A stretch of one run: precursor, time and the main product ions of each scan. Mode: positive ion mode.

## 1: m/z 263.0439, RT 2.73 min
104.9721  0.043
116.1578  0.141
156.9756  0.044
165.1591  0.077
180.8495  0.229
183.0732  0.115
188.0264  0.181
189.1140  0.043
191.2337  0.053
198.1283  0.054
216.0724  0.211
217.1230  0.244
219.1870  0.256
221.1721  0.081
227.1981  0.042
245.1386  1.000
263.0417  0.977

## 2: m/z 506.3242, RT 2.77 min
142.8570  0.030
301.2229  0.031
319.1064  0.038
320.1055  0.055
344.2271  0.033
375.1620  0.166
376.1714  0.703
377.1731  1.000
431.2211  0.052
432.2324  0.333
433.2347  0.996
438.6918  0.031
445.4531  0.032
478.9289  0.031
489.2978  0.313

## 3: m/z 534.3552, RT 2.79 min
319.1029  0.034
320.1086  0.049
321.1141  0.039
375.1705  0.151
376.1708  0.838
377.1735  1.000
431.2260  0.067
432.2323  0.333
433.2352  0.812
488.2896  0.034
489.2970  0.291

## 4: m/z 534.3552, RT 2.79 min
432.2946  0.072
433.2195  0.173
488.3449  0.171
489.3223  1.000

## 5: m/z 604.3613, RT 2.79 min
116.0693  1.000
117.0725  0.296
118.0732  0.057
118.0849  0.278
319.1050  0.067
375.1673  0.402
431.2288  0.072

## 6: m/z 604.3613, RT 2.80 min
265.2950  0.067
319.2127  0.037
431.2440  0.174
487.2966  1.000
586.4504  0.057
587.4749  0.057

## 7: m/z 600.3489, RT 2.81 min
285.0172  0.101
370.2202  0.096
379.2140  0.070
383.2719  0.054
448.3884  0.126
453.2892  0.219
484.6805  0.087
487.4520  0.126
488.3906  0.076
489.1456  0.131
538.5534  0.102
543.2654  0.230
544.3047  0.591
545.2610  0.144
573.4388  0.070
577.4800  0.078
581.8063  0.163
582.5272  0.470
583.4901  1.000
584.2812  0.065
596.4435  0.101
597.1663  0.096

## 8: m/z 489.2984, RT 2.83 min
319.1048  0.058
320.1094  0.137
321.1110  0.133
375.1651  0.165
376.1711  0.623
377.1730  1.000
432.2287  0.049
433.2344  0.161

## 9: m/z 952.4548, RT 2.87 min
504.2010  0.171
525.4690  0.183
613.3499  0.079
637.6161  0.082
690.5940  0.136
754.4719  0.110
811.7286  0.071
823.4700  0.071
838.6184  0.087
840.6371  0.136
849.3906  0.075
850.7640  0.096
888.9745  0.122
892.8397  0.123
896.9814  0.074
905.0886  0.093
910.0775  0.113
917.3093  0.361
925.7563  0.119
934.5850  0.692
935.5575  1.000
945.6497  0.076

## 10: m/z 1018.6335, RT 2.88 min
427.2670  0.225
533.2248  0.410
551.2736  0.185
719.2776  0.203
776.7931  0.342
797.6091  0.203
890.5594  0.208
903.8099  0.244
906.7175  0.259
915.7441  0.295
939.7194  0.263
963.4199  0.612
973.7253  0.186
974.4055  0.237
976.3379  0.208
977.1210  0.309
978.8770  0.178
985.8229  0.266
999.3123  0.873
1000.5801  1.000
1001.6473  0.929
1012.1436  0.494

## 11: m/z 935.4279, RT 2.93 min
319.2207  0.076
375.2436  0.301
431.2926  0.305
487.2917  1.000
891.6431  0.035
900.1898  0.031
917.4613  0.107
918.3821  0.062

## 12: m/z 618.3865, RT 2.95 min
132.1003  1.000
319.1050  0.219
375.1672  0.976
431.2285  0.141

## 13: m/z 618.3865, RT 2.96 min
132.0415  0.073
267.1546  0.048
279.3495  0.047
339.2762  0.035
346.3065  0.058
347.2728  0.036
375.2354  0.070
380.1994  0.076
418.3781  0.037
431.2560  0.105
487.3868  1.000
560.2078  0.032
562.4274  0.057
600.3599  0.089
607.3060  0.036
612.6626  0.084

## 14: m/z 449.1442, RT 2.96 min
99.0249  0.034
260.9884  0.177
261.9931  0.051
337.0191  0.298
338.0223  0.474
393.0810  0.241
394.0845  1.000

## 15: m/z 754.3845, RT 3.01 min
267.1452  0.087
268.0854  1.000
365.2753  0.094
392.3615  0.241
561.2826  0.091
565.4758  0.082
609.6388  0.079
613.7615  0.100
617.6462  0.146
655.4688  0.108
667.4640  0.103
691.5634  0.110
718.5847  0.079
719.4536  0.125
720.8239  0.179
727.2156  0.156
735.6984  0.370
736.6007  0.616
737.5424  0.294
745.5433  0.081
748.9628  0.092
750.6754  0.145

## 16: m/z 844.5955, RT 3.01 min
129.1027  0.044
184.0708  1.000
255.9219  0.044
396.4645  0.049
529.9755  0.050
534.8918  0.056
618.9131  0.047
659.5873  0.270
708.7313  0.067
740.1920  0.057
756.7560  0.048

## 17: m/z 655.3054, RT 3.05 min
175.0129  0.111
181.0236  0.381
227.0438  0.148
231.0746  0.051
257.0538  0.071
283.1055  0.227
313.1158  0.773
331.1263  0.043
369.1779  0.654
487.1218  0.270
543.1834  1.000
599.2450  0.334
655.3054  0.035

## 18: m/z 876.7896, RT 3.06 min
95.0844  0.131
97.1000  0.056
109.0998  0.107
111.1153  0.045
121.0996  0.073
123.1153  0.061
135.1150  0.069
137.1305  0.040
149.1303  0.044
239.2330  0.058
247.2387  0.053
265.2487  0.174
313.2702  0.031
339.2849  0.032
549.4756  0.037
575.4996  0.033
577.5106  1.000
603.5258  0.406
605.5433  0.035

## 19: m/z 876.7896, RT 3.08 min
549.5925  0.033
575.4656  0.035
577.5269  1.000
603.5416  0.356
859.7572  0.169

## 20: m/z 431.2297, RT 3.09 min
98.9830  0.580
208.9505  0.121
210.9471  0.054
263.0424  0.098
319.1052  0.540
375.1666  1.000

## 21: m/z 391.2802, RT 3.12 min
113.0500  0.298
148.9003  0.852
166.9407  0.143
261.0624  0.238
279.0695  1.000
331.0898  0.049
335.0760  0.068
350.2665  0.034
359.1196  0.038
373.1716  0.203
374.1259  0.287

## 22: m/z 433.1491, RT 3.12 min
90.0620  0.023
98.9830  0.504
133.0843  0.125
134.0875  0.048
147.1148  0.100
177.1099  0.028
208.9501  0.064
210.9469  0.069
215.1399  0.034
223.0479  0.035
244.9940  0.199
279.1120  0.031
321.0238  0.086
373.0409  0.016
375.1537  0.017
377.0865  0.144
416.2459  0.021
433.1482  1.000

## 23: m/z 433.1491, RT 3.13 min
208.9736  0.090
211.0165  0.082
215.1124  0.047
223.1453  0.059
245.1232  0.051
279.2154  0.101
319.0770  0.089
320.9887  0.816
322.9331  0.606
335.1957  0.049
376.2071  0.032
377.1594  0.478
415.3730  0.198
416.2910  1.000

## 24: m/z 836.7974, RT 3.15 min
391.1298  0.092
439.3615  0.081
489.4137  0.105
523.4832  0.108
645.7024  0.137
647.6135  0.111
654.8054  0.077
678.5841  0.112
689.1530  0.087
719.5417  0.096
738.7012  0.196
740.3948  0.128
749.6133  0.224
751.4872  0.092
770.4335  0.135
777.6036  1.000
792.6635  0.111
794.9086  0.099
810.9581  0.185
817.8254  0.083
818.5614  0.355
819.5609  0.110

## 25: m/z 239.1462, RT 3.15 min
95.0845  0.036
104.9911  0.193
123.0425  0.043
133.0843  1.000
137.9987  0.073
141.0683  0.061
151.0943  0.058
177.1097  0.070
179.0678  0.070
195.1203  0.051
196.0941  0.032
221.0665  0.040
239.1448  0.059

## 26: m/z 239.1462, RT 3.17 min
89.0934  0.184
132.9906  1.000
151.0361  0.125
171.0202  0.076
177.0190  0.354
179.0718  0.050
195.0869  0.122
221.0871  0.173

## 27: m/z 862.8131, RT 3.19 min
311.2703  0.058
426.2654  0.084
655.6591  0.088
677.8464  0.092
714.1941  0.099
715.1252  0.175
725.5190  0.065
747.6846  0.051
773.2452  0.082
774.3689  0.068
775.5850  1.000
776.7126  0.256
780.3976  0.662
781.3623  0.453
796.3081  0.170
802.6021  0.116
803.6665  0.136
818.7312  0.188
819.7975  0.059
833.8193  0.183
846.9832  0.134
854.1470  0.164

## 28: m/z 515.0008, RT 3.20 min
104.9912  0.351
186.9931  1.000
268.9952  0.531

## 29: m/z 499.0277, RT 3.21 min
104.9911  0.469
171.0194  0.188
186.9929  1.000
253.0212  0.182
268.9948  0.462

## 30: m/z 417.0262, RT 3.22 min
104.9911  0.905
171.0193  0.192
186.9928  1.000
253.0209  0.050
268.9948  0.087

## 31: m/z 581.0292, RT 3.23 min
104.9911  0.382
171.0194  0.082
186.9929  1.000
253.0212  0.169
268.9948  0.772

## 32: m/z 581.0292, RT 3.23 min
417.0081  0.423
433.0042  0.602
499.0304  1.000
515.0544  0.045
537.0773  0.067

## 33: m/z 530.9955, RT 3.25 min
104.9911  0.103
128.9521  0.033
144.9830  0.194
186.9928  0.250
202.9664  0.033
226.9847  1.000
240.9997  0.039
268.9945  0.246
284.9684  0.041

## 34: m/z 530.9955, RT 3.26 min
367.0321  0.032
448.9089  0.103
472.9729  0.226
486.9930  1.000

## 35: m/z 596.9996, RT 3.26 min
104.9911  0.324
128.9522  0.067
186.9928  1.000
268.9948  0.950
531.2521  0.053

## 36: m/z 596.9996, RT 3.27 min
433.0014  0.488
515.0043  1.000
539.0017  0.060
553.0976  0.294
558.8200  0.038
574.8004  0.052

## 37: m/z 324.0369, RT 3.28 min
159.9868  1.000
176.0403  0.162
242.0038  0.531
264.0002  0.031
292.2010  0.039

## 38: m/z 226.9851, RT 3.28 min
95.0843  0.053
104.9909  0.218
128.9520  0.090
135.1147  0.039
144.9828  1.000
167.0506  0.037
167.1516  0.050
182.0771  0.051
186.9104  0.054
194.1135  0.075
195.0970  0.068
195.1150  0.047
209.1132  0.057
213.2439  0.033

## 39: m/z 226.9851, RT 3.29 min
63.0597  0.097
144.9908  1.000
167.0759  0.082
169.0522  0.042
191.1695  0.093
195.1157  0.195
207.9995  0.039
209.0851  0.393

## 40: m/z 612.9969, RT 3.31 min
280.9565  0.091
329.1563  0.126
355.1150  0.386
356.1021  0.717
357.1116  0.752
358.1600  1.000
372.9603  0.193
374.0325  0.119
452.9984  0.140
460.0699  0.113
484.1852  0.207
498.1485  0.135
528.2067  0.282
531.2651  0.329
548.9685  0.211
550.4544  0.247
553.1685  0.148
553.7926  0.098
568.9864  0.726
580.2549  0.206
594.6478  0.225
595.7706  0.319

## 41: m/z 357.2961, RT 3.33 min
99.0853  0.048
112.9784  0.077
115.0375  1.000
122.9446  0.044
128.9518  0.966
130.9574  0.045
144.9257  0.147
160.0323  0.068
181.8883  0.046
212.8062  0.041
218.9409  0.071
248.3144  0.047
265.7667  0.046
268.9934  0.123
285.0062  0.155
286.0051  0.109
287.0029  0.717
288.0023  0.098
320.3447  0.041
328.6510  0.051

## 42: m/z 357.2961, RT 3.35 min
113.1364  0.085
115.0072  0.298
133.0334  0.153
227.1521  0.189
245.1165  1.000
339.0428  0.078
340.1384  0.042

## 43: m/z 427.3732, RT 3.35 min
101.0585  0.515
111.0426  1.000
128.9517  0.179
129.0530  0.622
136.0599  0.323
147.0632  0.054
162.0479  0.033
191.0370  0.034
269.2065  0.065
348.0656  0.039

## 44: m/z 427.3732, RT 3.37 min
110.9924  0.033
128.9861  0.156
269.1314  1.000
269.7332  0.039
287.1945  0.260
341.9713  0.032

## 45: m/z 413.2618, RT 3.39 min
129.0338  0.213
255.1496  1.000
269.1505  0.905
273.1670  0.300
283.2888  0.074
287.2574  0.185
293.0374  0.078
297.9112  0.063
301.1137  0.363
302.1510  0.078
328.0087  0.317
328.9784  0.188
344.2734  0.094
349.8983  0.066
351.1006  0.074
352.8698  0.096
368.3655  0.053
369.0349  0.210
369.9751  0.114
382.1373  0.060
395.1511  0.201
396.0906  0.358

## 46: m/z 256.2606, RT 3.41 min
138.9418  0.062
140.1744  0.039
144.1306  0.040
157.0964  0.046
158.1322  0.030
166.8055  0.048
178.0685  0.038
197.0082  0.053
200.1101  0.053
210.0410  0.054
221.2273  0.032
225.1826  0.099
238.1431  1.000
239.1698  0.566
240.1214  0.097

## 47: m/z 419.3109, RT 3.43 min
127.0586  0.514
149.0835  0.154
275.1314  1.000
293.1352  0.471
334.9847  0.103
358.9949  0.040
375.0539  0.060
401.0268  0.098
402.2264  0.047

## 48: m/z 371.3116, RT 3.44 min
101.0584  0.046
111.0427  0.155
128.9516  0.033
129.0530  0.138
147.0631  0.039
149.0427  0.140
151.0393  0.060
195.0330  0.080
266.9953  0.158
268.9748  0.046
281.0477  0.046
283.0430  0.042
285.0060  0.822
299.0568  0.049
301.0562  0.059
355.0651  1.000

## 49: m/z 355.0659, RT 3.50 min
97.0134  0.051
103.1229  0.048
127.1176  0.034
174.8366  0.043
176.1460  0.035
255.1985  0.047
258.9138  0.034
264.9449  0.039
266.9972  1.000
267.9387  0.230
270.9993  0.038
283.0757  0.081
284.1401  0.057
293.0693  0.090
299.1389  0.063
310.3427  0.038
313.2065  0.034
323.1059  0.067
327.8538  0.041
337.1907  0.205
338.1962  0.084

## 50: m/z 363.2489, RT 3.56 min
149.0452  0.223
247.0437  1.000
265.1402  0.201
291.0816  0.035
319.1936  0.082
345.0467  0.170
346.0329  0.041

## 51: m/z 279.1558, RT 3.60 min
149.0479  0.113
177.0889  0.033
205.0330  1.000
219.0104  0.059
233.2126  0.057
243.2662  0.033
251.1558  0.051
261.2117  0.329

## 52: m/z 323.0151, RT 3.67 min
98.9831  0.058
114.0901  0.006
116.9683  0.005
127.0134  0.009
165.0524  0.008
209.1621  0.026
210.1654  0.008
212.9473  0.006
227.0664  0.005
251.0306  0.027
259.2291  0.005
267.0294  0.009
295.0207  0.028
323.0146  1.000

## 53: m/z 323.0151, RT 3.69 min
142.9325  0.169
149.0605  0.050
153.1112  0.053
197.0160  0.035
209.1175  0.253
211.0540  0.533
213.1278  0.074
223.1042  0.138
227.2360  0.057
231.2141  0.058
233.1666  0.038
237.1898  0.063
239.1328  0.109
245.1151  0.295
247.2730  0.068
259.1849  0.100
263.1088  0.252
264.1522  0.067
291.2161  0.114
295.1829  0.044
305.0955  1.000
306.2179  0.149

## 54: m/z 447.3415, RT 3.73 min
85.1208  0.098
99.0953  0.094
140.9972  0.323
148.9817  0.100
206.9527  0.180
243.1719  0.063
289.1459  0.617
307.0759  0.200
315.9549  0.183
330.2117  0.120
334.1001  0.104
342.7060  0.067
348.1949  0.139
360.1813  0.076
375.1593  0.110
389.1799  0.173
403.1263  0.083
419.9056  0.169
424.3531  0.079
429.1538  0.904
430.2305  1.000
431.1931  0.902

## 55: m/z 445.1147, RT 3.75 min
243.1834  0.037
314.0068  0.070
341.0057  0.069
347.1740  0.050
361.2705  0.058
383.1020  0.075
387.0210  0.098
413.2310  0.053
427.1729  0.147
429.1067  1.000
429.8470  0.032
433.7964  0.098
436.8116  0.272

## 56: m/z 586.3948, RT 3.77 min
341.2539  0.053
372.7391  0.053
411.9960  0.044
421.2440  0.056
431.2897  0.189
454.3810  0.047
455.2383  0.042
469.3971  0.047
486.3149  0.052
487.3829  1.000
488.0242  0.051
503.2743  0.069
512.2418  0.053
523.8716  0.037
527.1009  0.038
555.8506  0.054
557.2927  0.038
568.2914  0.140
570.1989  0.043
576.8746  0.084
578.3173  0.046
580.6806  0.124

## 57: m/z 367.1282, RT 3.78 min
159.9963  1.000
208.0326  0.199
231.9904  0.075
308.9424  0.075
335.0845  0.193
340.0179  0.031

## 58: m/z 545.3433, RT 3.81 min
279.1251  0.182
341.1383  0.623
357.2691  0.218
379.1671  0.345
380.1317  0.928
381.1879  0.296
414.0526  0.240
415.0511  0.306
426.4432  0.167
430.2625  0.203
446.2597  0.523
447.0543  0.239
448.1155  0.179
452.4107  0.265
459.3041  0.189
462.5558  0.166
487.1015  0.760
488.6573  0.198
510.4231  0.237
513.2474  0.166
527.1189  0.747
528.2938  1.000

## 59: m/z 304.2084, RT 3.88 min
85.1103  0.038
125.0349  0.067
143.1625  0.113
144.9603  0.266
175.1389  0.035
189.2181  0.062
215.2143  0.081
227.1456  0.109
245.1435  1.000
259.1881  0.031
260.2603  0.092
268.1749  0.203
272.1290  0.813
273.1212  0.053
276.8659  0.090
286.2169  0.226
287.2424  0.271

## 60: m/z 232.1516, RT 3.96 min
143.0906  0.044
162.1840  0.121
172.1233  0.081
173.0070  0.546
174.1498  0.057
175.9802  0.047
188.0824  0.216
190.0559  0.148
196.9572  0.123
199.9782  0.153
201.9279  0.073
214.0945  0.734
215.1300  1.000

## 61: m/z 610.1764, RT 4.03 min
149.0428  0.164
167.0527  0.051
221.0811  0.310
239.0919  0.107
266.9964  0.047
281.0474  0.149
285.0057  0.263
299.0579  0.153
344.9730  0.043
355.0652  1.000
400.9789  0.103
415.0319  0.094
418.9896  0.049

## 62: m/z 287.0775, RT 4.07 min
177.0103  1.000
187.0119  0.075
201.0876  0.045
222.8486  0.049
227.0703  0.193
243.2056  0.039
244.2479  0.061
246.0294  0.038
254.9928  0.241
257.1292  0.113
259.1423  0.071
269.2011  0.292
270.1127  0.117

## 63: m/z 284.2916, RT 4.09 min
119.0520  0.031
124.9431  0.069
130.9483  0.032
141.9220  0.050
194.0161  0.038
200.0760  0.423
201.1360  0.039
209.1008  0.034
214.0709  0.058
222.1165  0.136
225.0873  0.092
226.1566  0.040
228.2633  0.040
237.1039  0.073
239.1346  0.458
242.8866  0.075
248.3014  0.104
252.1049  0.500
266.2310  1.000
267.1729  0.708

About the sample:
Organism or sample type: Homo sapiens
Instrument: LTQ Orbitrap Velos
Material: cultured lung cells, lipid extract
Method: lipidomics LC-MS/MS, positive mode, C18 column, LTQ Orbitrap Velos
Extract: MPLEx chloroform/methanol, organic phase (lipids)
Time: 0 h
Treatment: pandemic H1N1 influenza virus (Cal04)
Strain: Calu-3
Title: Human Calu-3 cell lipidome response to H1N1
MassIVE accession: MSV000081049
